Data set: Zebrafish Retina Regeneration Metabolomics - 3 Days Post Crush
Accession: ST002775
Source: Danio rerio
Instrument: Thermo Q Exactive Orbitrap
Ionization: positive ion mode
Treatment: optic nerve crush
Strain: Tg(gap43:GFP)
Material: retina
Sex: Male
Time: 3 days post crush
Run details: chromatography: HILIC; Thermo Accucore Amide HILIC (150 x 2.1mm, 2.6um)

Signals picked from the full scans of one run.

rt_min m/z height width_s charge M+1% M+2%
2.82 155.070 1.6e5 41 - - -
2.84 136.022 1.2e6 187 - - -
2.84 348.210 9.5e5 14 - - -
2.84 372.077 5.7e5 29 - - -
2.84 105.954 4.2e5 92 - - -
2.84 328.248 2.6e5 18 - - -
2.84 73.029 2.3e5 21 - - -
2.84 147.984 1.5e5 75 - - -
2.84 322.295 1.5e5 82 - - -
2.84 71.013 1.4e5 18 - - -
2.84 251.139 1.3e5 29 - - -
2.85 191.118 2.1e6 14 1 14 -
2.85 173.107 1.7e6 12 1 14 -
2.85 327.156 1.2e6 14 1 17 -
2.85 144.081 9.1e5 12 1 13 -
2.85 295.104 3.9e5 27 - - -
2.85 67.025 3.6e5 27 - - -
2.85 137.029 3.4e5 15 - - -
2.85 543.186 3.2e5 14 - - -
2.85 137.107 2.1e5 47 - - -
2.85 137.055 1.8e5 6 - - -
2.85 258.069 1.8e5 18 - - -
2.85 243.170 1.8e5 17 - - -
2.87 100.076 1.9e6 13 - - -
2.87 219.174 7.3e5 181 - - -
2.87 137.062 5.0e5 9 - - -
2.87 270.315 3.9e5 62 - - -
2.87 224.092 3.6e5 37 - - -
2.87 405.139 3.1e5 17 - - -
2.87 224.201 1.9e5 36 - - -
2.87 151.123 1.5e5 73 - - -
2.87 288.253 1.2e5 30 - - -
2.89 268.096 1.3e6 16 - - -
2.89 137.065 9.8e5 10 - - -
2.89 268.110 9.3e5 22 - - -
2.89 119.035 5.3e5 16 - - -
2.89 217.155 4.9e5 15 - - -
2.89 309.145 4.7e5 14 - - -
2.89 137.036 2.3e5 17 - - -
2.89 172.112 2.2e5 12 - - -
2.89 160.133 2.0e5 10 - - -
2.89 178.086 1.5e5 48 - - -
2.89 139.123 1.5e5 14 - - -
2.89 186.103 1.4e5 12 - - -
2.89 71.013 1.2e5 7 - - -
2.89 107.073 1.2e5 12 - - -
2.91 134.071 9.2e5 16 - - -
2.91 121.966 6.6e5 41 - - -
2.91 196.097 5.7e5 14 - - -
2.91 162.128 3.8e5 50 - - -
2.91 126.128 3.1e5 27 - - -
2.91 206.129 3.0e5 15 - - -
2.91 519.163 1.3e5 8 - - -
2.91 421.335 1.2e5 103 - - -
2.92 178.159 1.0e6 59 - - -
2.92 196.206 9.9e5 55 - - -
2.92 125.107 7.2e5 15 - - -
2.92 331.002 1.6e5 25 - - -
2.94 113.035 1.0e6 25 - - -
2.94 268.098 8.1e5 5 - - -
2.94 149.117 5.7e5 15 - - -
2.94 205.086 4.1e5 174 - - -
2.94 520.159 3.3e5 18 - - -
2.94 295.094 3.1e5 12 - - -
2.94 210.185 1.7e5 72 - - -
2.94 268.131 1.4e5 18 - - -
2.94 268.076 1.4e5 9 - - -
2.94 377.145 1.2e5 13 - - -
2.96 137.065 6.6e5 6 - - -
2.96 116.144 3.3e5 27 - - -
2.96 291.216 2.0e5 71 - - -
2.96 245.077 1.5e5 24 - - -
2.96 198.160 1.5e5 21 - - -
2.96 371.081 1.2e5 37 - - -
2.98 182.104 9.2e5 29 1 12 -
2.98 119.035 5.3e5 10 - - -
2.98 176.143 2.1e5 37 - - -
2.98 67.030 1.9e5 19 - - -
2.98 222.098 1.7e5 13 - - -
2.98 262.246 1.3e5 51 - - -
2.98 419.315 1.2e5 105 - - -
2.99 836.522 1.1e6 6 1 59 16
2.99 110.035 3.4e5 13 - - -
2.99 202.180 3.2e5 10 - - -
2.99 123.094 3.2e5 51 - - -
2.99 858.504 2.3e5 8 - - -
2.99 242.284 2.2e5 39 - - -
2.99 311.117 1.7e5 7 - - -
3.01 119.086 8.2e5 8 1 16 -
3.01 335.006 6.7e5 15 1 20 53
3.01 163.133 4.6e5 9 - - -
3.01 272.150 2.7e5 10 - - -
3.01 106.087 2.6e5 9 - - -
3.01 859.506 2.5e5 8 - - -
3.01 160.108 2.0e5 6 - - -
3.01 162.102 1.9e5 10 - - -
3.01 87.723 1.7e5 16 - - -
3.01 117.102 1.6e5 112 - - -
3.01 143.107 1.5e5 120 - - -
3.01 174.128 1.5e5 87 - - -
3.01 312.217 1.4e5 16 - - -
3.01 167.091 1.3e5 7 - - -
3.01 182.081 1.2e5 25 - - -
3.03 175.002 1.9e6 23 1 8 10
3.03 151.131 5.5e5 49 - - -
3.03 274.081 4.5e5 17 - - -
3.03 216.196 4.1e5 23 - - -
3.03 88.076 3.8e5 131 - - -
3.03 296.063 3.5e5 17 - - -
3.03 145.076 2.6e5 13 - - -
3.03 118.069 2.5e5 88 - - -
3.03 334.176 2.1e5 5 - - -
3.03 208.108 1.4e5 15 - - -
3.03 210.160 1.4e5 23 - - -
3.05 346.222 9.1e5 10 1 21 -
3.05 348.191 7.4e5 9 1 20 -
3.05 148.112 5.3e5 70 - - -
3.05 288.289 4.2e5 47 - - -
3.05 239.994 2.1e5 32 - - -
3.05 277.191 1.6e5 22 - - -
3.05 220.178 1.6e5 47 - - -
3.05 195.113 1.5e5 7 - - -
3.05 300.217 1.5e5 18 - - -
3.05 163.039 1.4e5 192 - - -
3.06 203.139 1.2e6 23 - - -
3.06 195.099 6.3e5 22 - - -
3.06 160.025 4.6e5 24 - - -
3.06 198.044 3.9e5 9 - - -
3.06 171.113 2.2e5 9 - - -
3.06 136.038 1.7e5 21 - - -
3.06 130.065 1.7e5 23 - - -
3.06 267.181 1.7e5 10 - - -
3.06 339.177 1.5e5 17 - - -
3.06 72.081 1.5e5 17 - - -
3.06 277.201 1.3e5 16 - - -
3.06 210.135 1.2e5 24 - - -
3.08 236.150 4.3e5 14 - - -
3.08 297.082 3.4e5 81 - - -
3.08 253.180 2.4e5 140 - - -
3.08 132.077 2.0e5 25 - - -
3.10 137.050 7.0e5 15 - - -
3.10 121.086 1.4e5 79 - - -
3.12 137.049 1.8e6 6 - - -
3.12 127.073 4.6e5 80 - - -
3.12 879.572 4.6e5 15 1 34 -
3.12 148.087 2.3e5 18 - - -
3.13 137.044 1.2e6 6 - - -
3.13 188.128 9.6e5 20 1 14 -
3.13 181.010 7.5e5 15 - - -
3.13 789.543 1.4e5 9 - - -
3.15 167.091 8.0e5 6 - - -
3.15 149.117 5.2e5 5 - - -
3.15 302.111 2.0e5 10 - - -
3.15 153.091 1.9e5 64 - - -
3.15 221.185 1.2e5 5 - - -
3.17 220.118 1.3e6 12 - - -
3.17 102.134 5.2e5 4 - - -
3.17 102.138 4.7e5 12 - - -
3.17 102.115 2.9e5 4 - - -
3.17 99.081 2.4e5 77 - - -
3.17 136.076 1.5e5 31 - - -
3.19 102.155 4.6e5 5 - - -
3.19 164.057 4.5e5 19 - - -
3.19 147.114 1.8e5 12 - - -
3.19 309.146 1.6e5 7 - - -
3.19 304.284 1.3e5 46 - - -
3.19 102.110 1.3e5 12 - - -
3.20 189.073 1.6e6 13 1 6 -
3.20 87.045 8.6e5 10 - - -
3.20 73.065 6.9e5 164 - - -
3.20 102.119 4.4e5 4 - - -
3.20 239.225 3.5e5 10 - - -
3.20 208.083 2.1e5 20 - - -
3.20 80.050 1.9e5 44 - - -
3.20 81.070 1.6e5 39 - - -
3.20 204.142 1.5e5 20 - - -
3.20 139.123 1.3e5 23 - - -
3.22 191.118 1.3e6 8 - - -
3.22 167.091 8.7e5 5 - - -
3.22 327.156 4.2e5 9 - - -
3.22 247.042 3.1e5 15 - - -
3.22 184.144 1.4e5 57 - - -
3.24 174.091 2.7e6 7 1 12 -
3.24 173.107 1.0e6 7 - - -
3.24 144.081 7.2e5 7 - - -
3.24 195.149 7.0e5 20 - - -
3.24 224.125 6.2e5 15 1 13 -
3.24 311.117 2.4e5 8 - - -
3.24 275.075 2.2e5 14 - - -
3.24 374.132 1.3e5 10 - - -
3.24 123.081 1.3e5 13 - - -
3.24 160.108 1.2e5 6 - - -
3.26 287.150 9.9e5 4 - - -
3.26 267.127 6.6e5 34 1 20 -
3.26 301.139 4.3e5 13 - - -
3.26 72.081 4.3e5 15 - - -
3.26 242.100 3.1e5 12 - - -
3.26 189.058 2.0e5 13 - - -
3.26 203.118 1.9e5 8 - - -
3.26 286.201 1.8e5 18 - - -
